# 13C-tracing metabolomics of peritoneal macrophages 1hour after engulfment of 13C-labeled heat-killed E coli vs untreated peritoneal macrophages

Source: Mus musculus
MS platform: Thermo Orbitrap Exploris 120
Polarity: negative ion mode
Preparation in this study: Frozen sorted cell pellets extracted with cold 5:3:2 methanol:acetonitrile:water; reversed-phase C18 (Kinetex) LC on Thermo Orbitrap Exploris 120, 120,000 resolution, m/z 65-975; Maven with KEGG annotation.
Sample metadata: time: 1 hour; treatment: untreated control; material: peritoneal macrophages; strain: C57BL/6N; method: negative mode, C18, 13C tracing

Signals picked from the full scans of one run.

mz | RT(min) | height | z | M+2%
611.544 | 3.12 | 3.8e6 | 1 | 6
158.939 | 3.13 | 2.8e6 | - | -
145.963 | 3.13 | 4.4e6 | - | -
126.965 | 3.13 | 1.3e6 | - | -
112.986 | 3.14 | 4.2e6 | - | -
114.934 | 3.14 | 1.9e6 | - | -
116.929 | 3.15 | 3.3e7 | - | -
118.918 | 3.16 | 3.0e6 | - | -
145.963 | 3.17 | 3.7e6 | - | -
112.986 | 3.18 | 4.1e6 | - | -
116.929 | 3.19 | 3.2e7 | - | -
145.963 | 3.20 | 3.6e6 | - | -
740.524 | 3.21 | 1.7e6 | 1 | -
701.594 | 3.21 | 1.1e6 | - | -
117.929 | 3.21 | 4.2e6 | - | -
158.939 | 3.21 | 2.9e6 | - | -
534.410 | 3.21 | 2.2e6 | - | -
145.963 | 3.22 | 3.9e6 | - | -
747.518 | 3.23 | 2.0e6 | - | -
114.934 | 3.23 | 1.8e6 | - | -
112.986 | 3.24 | 4.3e6 | - | -
269.249 | 3.24 | 2.4e6 | 1 | -
116.929 | 3.25 | 3.4e7 | - | -
112.986 | 3.27 | 4.1e6 | - | -
145.963 | 3.27 | 3.6e6 | - | -
114.934 | 3.29 | 1.8e6 | - | -
158.939 | 3.30 | 2.9e6 | - | -
118.918 | 3.31 | 4.3e6 | - | -
114.934 | 3.32 | 1.8e6 | - | -
112.986 | 3.33 | 4.1e6 | - | -
269.249 | 3.34 | 5.8e6 | 1 | -
158.939 | 3.34 | 2.7e6 | - | -
116.929 | 3.34 | 3.3e7 | - | -
158.939 | 3.38 | 3.0e6 | - | -
116.929 | 3.40 | 3.4e7 | - | -
118.918 | 3.40 | 4.3e6 | - | -
236.096 | 3.40 | 3.2e6 | - | -
114.934 | 3.40 | 1.8e6 | - | -
145.963 | 3.40 | 3.8e6 | - | -
158.939 | 3.43 | 3.1e6 | - | -
